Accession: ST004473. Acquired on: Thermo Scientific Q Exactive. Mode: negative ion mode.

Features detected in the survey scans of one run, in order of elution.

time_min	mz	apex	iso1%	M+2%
16.28	116.035	1.3e5	-	-
16.28	78.937	9.1e4	-	-
16.28	130.040	4.4e4	-	-
16.29	140.964	4.5e4	-	-
16.30	176.936	3.6e5	-	-
16.31	236.903	2.1e5	-	-
16.31	412.883	6.6e4	-	-
16.32	98.974	1.5e5	-	-
16.32	178.884	1.4e5	-	-
16.32	356.862	8.0e4	-	-
16.32	80.963	5.4e4	-	-
16.33	156.999	1.1e5	-	-
16.33	194.937	6.6e4	-	-
16.34	334.880	9.9e4	-	-
16.34	130.061	9.4e4	-	-
16.34	156.936	5.0e4	-	-
16.35	314.881	2.5e5	-	-
16.35	141.070	5.1e4	-	-
16.35	394.847	4.0e4	-	-
16.36	116.035	1.4e5	-	-
16.38	95.010	8.4e4	-	-
16.39	94.951	9.2e4	-	-
16.39	332.891	4.4e4	-	-
16.40	275.872	5.0e4	-	-
16.41	272.924	3.8e4	-	-
16.42	78.981	8.5e4	-	-
16.42	296.870	4.0e4	-	-
16.43	158.925	5.6e4	-	-
16.46	97.000	2.6e5	-	-
16.46	155.065	5.3e4	-	-
16.47	198.983	7.1e4	-	-
16.49	274.873	3.6e5	-	-
16.49	330.902	1.3e5	-	-
16.49	348.913	7.6e4	-	-
16.49	358.887	5.7e4	-	-
16.49	280.910	4.3e4	-	-
16.49	278.921	3.9e4	-	-
16.50	194.901	6.5e4	-	-
16.50	88.998	5.9e4	-	-
16.50	140.964	4.5e4	-	-
16.50	154.941	4.1e4	-	-
16.51	197.895	1.3e5	-	-
16.51	312.891	1.3e5	-	-
16.51	352.850	9.5e4	-	-
16.51	78.981	8.2e4	-	-
16.51	200.943	5.0e4	-	-
16.52	356.898	3.8e4	-	-
16.54	96.939	2.5e5	-	-
16.54	78.937	7.9e4	-	-
16.54	98.956	5.0e4	-	-
16.54	122.025	4.5e4	-	-
16.55	155.065	4.8e4	-	-
16.55	374.847	4.8e4	-	-
16.56	174.937	6.7e4	-	-
16.56	235.913	4.0e4	-	-
16.56	253.924	3.8e4	-	-
16.57	95.010	8.9e4	-	-
16.57	270.926	5.1e4	-	-
16.58	252.924	4.0e5	-	-
16.58	234.914	3.6e5	-	-
16.60	155.065	5.1e4	-	-
16.61	97.000	1.4e5	-	-
16.61	372.971	6.5e4	-	-
16.62	76.970	4.2e5	-	-
16.62	273.883	1.4e5	10	-
16.62	116.035	1.3e5	-	-
16.62	96.985	6.6e4	-	-
16.62	274.880	5.1e4	-	-
16.62	270.889	4.1e4	-	-
16.63	350.861	1.0e5	27	-
16.63	175.947	6.1e4	-	-
16.63	176.944	4.0e4	-	-
16.64	195.906	4.1e5	10	-
16.64	95.976	7.6e4	-	-
16.64	196.903	6.7e4	-	-
16.64	89.051	6.6e4	-	-
16.64	130.135	4.2e4	-	-
16.66	155.065	6.7e4	-	-
16.67	192.911	1.3e5	-	-
16.67	365.052	8.6e4	-	-
16.67	196.904	4.6e4	-	-
16.68	96.939	2.3e5	-	-
16.68	116.035	1.1e5	-	-
16.68	167.983	4.4e4	-	-
16.70	97.000	1.9e5	-	-
16.70	94.952	9.4e4	-	-
16.70	78.937	6.6e4	-	-
16.72	95.980	4.0e5	-	-
16.72	86.000	2.1e5	-	-
16.72	95.010	1.2e5	-	-
16.72	157.053	1.1e5	-	-
16.72	313.931	9.6e4	-	-
16.72	155.066	7.9e4	-	-
16.72	278.001	7.1e4	-	-
16.72	155.063	5.2e4	-	-
16.72	180.038	4.0e4	-	-
16.73	156.998	1.4e5	-	-
16.75	146.966	3.2e5	-	-
16.76	96.985	6.7e4	-	-
16.76	367.047	4.0e4	-	-
